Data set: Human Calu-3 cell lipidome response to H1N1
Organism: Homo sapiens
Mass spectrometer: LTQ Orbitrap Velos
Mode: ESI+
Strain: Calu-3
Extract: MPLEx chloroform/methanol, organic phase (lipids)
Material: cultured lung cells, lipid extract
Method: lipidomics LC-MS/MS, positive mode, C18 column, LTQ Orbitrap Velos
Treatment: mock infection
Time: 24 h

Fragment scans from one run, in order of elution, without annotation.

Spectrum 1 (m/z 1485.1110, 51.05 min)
Intense	703.604 / 782.604 / 965.661
Moderate	704.603 / 780.612 / 781.630 / 796.627 / 963.650 / 964.660
Faint	685.684 / 717.668 / 885.646

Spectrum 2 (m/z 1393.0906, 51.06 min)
Intense	690.565 / 691.566 / 703.592 / 704.584 / 873.592 / 874.638
Moderate	705.640
Faint	689.924 / 717.541 / 718.649 / 886.655 / 887.600 / 1334.191

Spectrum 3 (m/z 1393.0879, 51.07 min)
Intense	690.578 / 703.602 / 873.566
Moderate	704.605 / 886.731
Faint	689.774 / 717.615 / 1334.184

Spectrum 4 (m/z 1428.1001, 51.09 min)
Intense	542.483 / 666.474
Moderate	146.980 / 725.546
Faint	198.086 / 520.505

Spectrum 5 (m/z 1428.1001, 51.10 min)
Intense	666.549 / 725.607
Moderate	542.536
Faint	717.593 / 726.421

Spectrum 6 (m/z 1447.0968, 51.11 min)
Intense	703.569 / 744.591 / 927.651
Moderate	758.596
Faint	685.671 / 690.604 / 717.704 / 745.730 / 886.622

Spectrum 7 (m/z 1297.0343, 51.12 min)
Intense	594.602 / 703.681 / 777.680 / 806.781
Moderate	576.632 / 608.578
Faint	287.144 / 502.583 / 685.790 / 717.947 / 805.755 / 814.804 / 1238.024 / 1242.142

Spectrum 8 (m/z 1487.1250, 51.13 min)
Intense	703.655 / 704.625 / 782.596 / 783.644 / 965.692 / 966.690 / 967.683
Moderate	705.566 / 784.611 / 796.672 / 797.644
Faint	717.682 / 718.613 / 798.642 / 886.804

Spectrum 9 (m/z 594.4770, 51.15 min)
Intense	104.106 / 594.478
Moderate	184.071
Faint	124.998

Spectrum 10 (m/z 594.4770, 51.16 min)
Intense	236.263 / 248.279 / 265.312 / 267.334 / 336.403 / 423.956 / 517.057 / 518.442 / 576.485 / 578.450
Moderate	110.930 / 189.047 / 214.054 / 247.218 / 285.848 / 298.212 / 303.356 / 304.766 / 313.667 / 362.101 / 372.309 / 430.891 / 436.226 / 488.668 / 511.314 / 572.000

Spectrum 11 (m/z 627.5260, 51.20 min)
Intense	95.085 / 341.301 / 627.526
Moderate	91.053 / 93.069 / 97.100 / 105.069 / 107.084 / 109.100 / 111.116 / 117.068 / 119.084 / 121.100 / 123.116 / 131.084 / 133.100 / 135.115 / 137.131 / 143.084 / 145.100 / 147.115 / 157.100 / 171.115 / 203.177 / 264.266 / 265.269 / 267.264 / 269.223 / 395.311 / 503.497
Faint	97.064 / 129.069 / 159.115 / 161.130 / 175.145 / 339.286

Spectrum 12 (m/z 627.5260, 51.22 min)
Intense	341.396 / 503.690
Moderate	179.105 / 257.202 / 265.287 / 269.324 / 343.419 / 395.350
Faint	143.119 / 159.110 / 173.079 / 187.106 / 196.174 / 204.992 / 241.142 / 243.133 / 246.173 / 287.170 / 297.317 / 388.874 / 584.892

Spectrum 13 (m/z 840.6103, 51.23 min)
Intense	184.129 / 543.436 / 655.689 / 781.506 / 823.901
Moderate	204.809 / 208.034 / 223.998 / 315.124 / 363.201 / 411.007 / 416.374 / 441.460 / 442.714 / 464.140 / 554.173 / 575.948 / 590.689 / 607.808 / 627.575 / 637.812 / 639.505 / 653.549 / 654.917 / 669.387 / 671.312 / 697.499 / 722.420 / 743.509 / 780.551 / 783.101 / 792.808 / 797.099 / 816.037 / 820.678 / 833.142

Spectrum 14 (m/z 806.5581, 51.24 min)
Intense	183.992
Moderate	185.093 / 527.368 / 603.444 / 789.702
Faint	239.265 / 275.165 / 359.742 / 455.833 / 476.484 / 477.194 / 483.415 / 625.153 / 632.260 / 709.628 / 711.104 / 748.679 / 773.737 / 800.728

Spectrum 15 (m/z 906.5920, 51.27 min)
Intense	326.821 / 429.126 / 696.046 / 790.395 / 847.633 / 848.491 / 888.468
Moderate	266.213 / 277.229 / 308.239 / 367.733 / 369.803 / 376.165 / 441.476 / 451.764 / 575.278 / 599.166 / 603.527 / 615.720 / 626.623 / 629.993 / 633.449 / 640.455 / 651.980 / 655.331 / 701.000 / 703.647 / 715.431 / 718.395 / 721.381 / 739.824 / 845.595 / 846.714 / 855.882 / 872.572 / 895.215

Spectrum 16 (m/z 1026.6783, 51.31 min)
Intense	540.755 / 693.455 / 809.558
Moderate	269.904 / 286.927 / 394.218 / 412.395 / 441.315 / 472.420 / 522.613 / 542.773 / 590.353 / 627.953 / 659.802 / 692.831 / 700.337 / 712.631 / 789.642 / 819.470 / 846.258 / 864.710 / 879.095 / 881.271 / 920.212 / 950.657 / 967.527 / 992.495

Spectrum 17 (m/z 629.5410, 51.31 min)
Intense	95.084 / 109.100 / 121.100 / 135.115 / 629.542
Moderate	91.053 / 93.069 / 97.064 / 97.100 / 105.069 / 107.084 / 111.116 / 119.084 / 123.115 / 133.100 / 137.131 / 147.115 / 149.131 / 151.146 / 161.130 / 163.146 / 165.162 / 175.146 / 177.161 / 247.239 / 265.249 / 273.254 / 291.263 / 339.285
Faint	99.079 / 111.079 / 125.094 / 139.110 / 153.125 / 191.177 / 342.302

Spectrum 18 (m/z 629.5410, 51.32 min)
Intense	339.279
Moderate	177.119 / 265.242 / 273.286 / 291.275 / 341.308 / 342.357 / 343.320 / 347.263 / 555.576
Faint	135.106 / 149.013 / 151.096 / 161.051 / 175.178 / 189.137 / 191.229 / 205.206 / 247.197 / 289.303 / 321.284 / 329.357 / 345.255 / 367.413 / 573.688

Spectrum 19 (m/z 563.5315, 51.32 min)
Intense	95.084 / 97.100 / 111.116 / 563.532
Moderate	99.116 / 109.100 / 121.100 / 123.115 / 125.131 / 135.115 / 149.131 / 151.146 / 163.146 / 247.239 / 265.249 / 323.291 / 514.865
Faint	105.926 / 106.887 / 137.935 / 212.053 / 259.724 / 419.735 / 429.885

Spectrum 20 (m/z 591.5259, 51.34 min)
Intense	95.084 / 97.100 / 109.100 / 121.100 / 591.526
Moderate	93.069 / 107.084 / 111.115 / 123.115 / 135.115 / 137.131 / 149.130 / 151.146 / 165.162 / 247.239 / 253.250 / 265.249
Faint	99.079 / 111.079 / 113.095 / 125.131 / 127.110 / 139.110 / 153.125 / 163.146 / 177.161 / 179.177 / 233.223 / 251.233 / 279.265

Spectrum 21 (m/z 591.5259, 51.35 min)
Intense	253.231 / 265.290
Moderate	123.023 / 134.978 / 149.116 / 151.085 / 165.146 / 221.187 / 247.212 / 251.257 / 261.251 / 266.333 / 267.217 / 279.272 / 321.309 / 341.249 / 517.612
Faint	121.042 / 137.169 / 153.005 / 163.180 / 177.119 / 179.163 / 181.230 / 233.253 / 235.225 / 254.320 / 271.106 / 294.129 / 315.034 / 322.367 / 323.367 / 424.812 / 438.232 / 518.435 / 535.574

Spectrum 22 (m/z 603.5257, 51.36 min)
Intense	95.084 / 97.100 / 109.100 / 123.115 / 341.301 / 603.526
Moderate	93.069 / 97.064 / 107.084 / 111.115 / 119.084 / 121.100 / 133.099 / 135.115 / 137.131 / 147.115 / 149.131 / 151.146 / 161.130 / 163.146 / 245.223 / 247.238 / 265.249 / 313.270 / 395.309
Faint	91.053 / 105.068 / 125.130 / 153.125 / 165.162 / 175.145 / 177.161 / 189.161 / 263.233 / 267.264 / 339.287

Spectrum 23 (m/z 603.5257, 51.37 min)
Intense	341.286
Moderate	245.205 / 265.212 / 313.227 / 321.259
Faint	247.174 / 263.289 / 319.265 / 339.343 / 529.503

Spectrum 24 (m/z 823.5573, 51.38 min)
Intense	184.115 / 189.077 / 311.230 / 586.845 / 638.860 / 725.766 / 763.602 / 764.629 / 805.737
Moderate	158.110 / 217.257 / 245.229 / 258.069 / 268.102 / 374.658 / 375.694 / 399.402 / 451.897 / 454.444 / 457.443 / 479.833 / 484.845 / 521.085 / 526.430 / 611.101 / 651.559 / 683.910 / 691.702 / 714.772 / 718.864 / 768.784 / 777.872 / 797.884 / 804.675 / 806.718 / 816.541

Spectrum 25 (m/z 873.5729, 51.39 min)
Intense	184.071 / 283.015
Moderate	222.010 / 591.528
Faint	92.116 / 97.030 / 248.815 / 276.107 / 388.386 / 441.210 / 586.124

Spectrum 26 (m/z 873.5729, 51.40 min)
Intense	613.706 / 690.538
Moderate	282.910 / 309.244 / 349.870 / 486.160 / 558.114 / 589.435 / 591.549 / 612.907 / 614.827 / 615.635 / 631.431 / 634.808 / 644.683 / 675.788 / 697.533 / 702.444 / 778.930 / 794.628 / 797.497 / 801.699 / 810.804 / 848.263
Faint	200.235 / 221.965 / 292.164 / 453.404 / 555.509 / 576.599 / 650.539 / 683.999 / 786.785 / 829.359 / 839.488 / 842.200

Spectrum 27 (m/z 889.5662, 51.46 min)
Intense	629.603 / 871.520
Moderate	293.214 / 310.337 / 362.110 / 415.277 / 563.441 / 572.283 / 583.369 / 605.377 / 628.700 / 647.529 / 666.455 / 704.682 / 706.705 / 708.552 / 716.607 / 717.662 / 723.511 / 727.504 / 734.735 / 748.816 / 756.699 / 772.888 / 791.632 / 804.908 / 807.647 / 815.085 / 828.482 / 829.617 / 830.816 / 831.464 / 838.444 / 844.877 / 870.135 / 872.506

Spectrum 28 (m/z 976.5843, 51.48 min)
Intense	356.974 / 398.132 / 413.686 / 505.156 / 513.556 / 585.036 / 622.390 / 624.534 / 653.988 / 677.371 / 724.976 / 726.753 / 814.575 / 844.910 / 853.324 / 856.782 / 914.128 / 917.705 / 931.902 / 932.857 / 933.824 / 949.513 / 958.739
Moderate	292.216 / 343.972 / 516.675 / 522.309 / 551.756 / 581.544 / 614.740 / 721.511 / 724.224 / 817.924 / 833.309 / 877.605 / 895.668

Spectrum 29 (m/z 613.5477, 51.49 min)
Intense	91.053 / 95.084 / 97.100 / 501.240 / 521.505
Moderate	92.057 / 93.068 / 105.069 / 107.084 / 109.100 / 111.116 / 119.084 / 121.100 / 125.074 / 131.084 / 135.115 / 143.083 / 147.115 / 173.128 / 222.079 / 262.725 / 271.205 / 444.174 / 445.181 / 500.238 / 520.504 / 545.934

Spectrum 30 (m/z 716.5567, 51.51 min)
Intense	184.024 / 575.621
Moderate	185.116 / 186.025 / 503.371 / 574.719 / 656.562 / 657.601 / 698.437 / 699.457
Faint	211.117 / 339.365 / 377.234 / 425.304 / 434.435 / 533.596 / 573.551 / 576.683 / 618.561 / 654.627 / 687.083

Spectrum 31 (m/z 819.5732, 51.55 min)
Intense	184.028 / 434.892 / 494.113 / 559.484 / 623.485 / 637.627 / 725.679 / 755.645 / 758.100 / 760.731 / 770.319 / 802.742
Moderate	168.027 / 184.989 / 247.903 / 294.815 / 304.839 / 318.940 / 366.138 / 405.218 / 491.701 / 497.364 / 506.786 / 523.248 / 531.273 / 534.251 / 546.812 / 558.850 / 677.046 / 703.438 / 713.982 / 721.573 / 746.629 / 796.530 / 804.014 / 816.065

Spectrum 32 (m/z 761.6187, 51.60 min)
Intense	183.985 / 576.427
Moderate	185.049 / 703.726 / 743.581 / 744.853
Faint	391.355 / 529.296 / 548.425 / 620.523 / 621.848 / 663.528 / 718.501

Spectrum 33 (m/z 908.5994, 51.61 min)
Intense	389.102 / 849.511
Moderate	328.870 / 388.043 / 390.032 / 429.075 / 502.486 / 544.483 / 603.610 / 622.158 / 724.987 / 725.655 / 848.080 / 848.704 / 850.488 / 852.489 / 864.638 / 890.055 / 890.799
Faint	237.292 / 288.188 / 329.995 / 528.605 / 558.183 / 591.459 / 602.421 / 612.466 / 615.187 / 626.740 / 628.551 / 726.612 / 749.339 / 759.542 / 793.104 / 801.701 / 845.374

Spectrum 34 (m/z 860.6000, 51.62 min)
Intense	184.108 / 322.120 / 410.240 / 577.361 / 603.512 / 653.716 / 686.304 / 801.640 / 813.681
Moderate	184.998 / 189.812 / 241.950 / 279.286 / 418.862 / 440.103 / 516.353 / 521.273 / 523.312 / 538.258 / 544.062 / 554.283 / 555.316 / 569.395 / 574.796 / 582.849 / 652.320 / 657.183 / 675.761 / 684.569 / 720.641 / 730.380 / 757.354 / 761.997 / 792.848 / 805.984 / 827.676

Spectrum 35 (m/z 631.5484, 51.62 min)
Intense	93.069 / 95.084 / 107.084 / 109.100 / 631.549
Moderate	91.053 / 92.056 / 94.072 / 96.088 / 97.100 / 98.103 / 105.068 / 108.088 / 110.103 / 111.115 / 119.084 / 121.100 / 122.103 / 123.115 / 124.119 / 131.084 / 133.100 / 135.115 / 136.118 / 137.131 / 147.115 / 149.130 / 159.115 / 161.130 / 163.146 / 164.149
Faint	106.072 / 134.102 / 148.119 / 268.269 / 290.252

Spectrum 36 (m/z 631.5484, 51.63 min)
Intense	339.299 / 340.265 / 341.279 / 346.251 / 347.311
Moderate	161.058 / 163.085 / 164.089 / 175.032 / 176.164 / 189.096 / 249.164 / 265.239 / 267.247 / 268.235 / 271.196 / 272.201 / 273.301 / 289.197 / 290.225 / 291.248 / 342.343 / 343.311 / 345.283 / 557.597 / 575.552 / 613.554
Faint	149.107 / 159.102 / 177.069 / 190.116 / 203.176 / 266.272 / 274.236 / 348.372 / 539.595

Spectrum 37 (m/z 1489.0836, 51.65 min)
Intense	706.632 / 782.624 / 783.627
Moderate	707.596 / 720.619 / 796.625 / 965.677
Faint	704.668 / 705.944 / 721.575 / 744.589 / 784.613 / 797.631 / 889.827 / 966.717 / 967.699 / 968.702 / 1429.049 / 1430.059

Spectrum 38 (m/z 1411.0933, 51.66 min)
Intense	706.608
Moderate	704.624 / 705.853 / 707.591 / 708.557 / 720.572 / 889.647 / 890.659 / 891.612
Faint	703.612 / 892.659 / 1353.156

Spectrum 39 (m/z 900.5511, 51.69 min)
Intense	640.602 / 706.511
Moderate	283.029 / 500.377 / 639.685 / 715.841 / 783.651 / 868.723 / 882.029
Faint	184.126 / 222.804 / 265.179 / 283.975 / 294.946 / 360.356 / 395.175 / 488.097 / 502.436 / 562.209 / 585.420 / 606.045 / 618.586 / 655.905 / 658.604 / 760.732 / 782.536 / 840.634 / 850.452 / 882.814

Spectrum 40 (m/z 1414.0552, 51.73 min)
Intense	706.604 / 707.577
Moderate	708.560 / 720.624 / 721.595 / 890.648
Faint	722.619 / 889.586 / 891.656 / 1354.052 / 1355.026
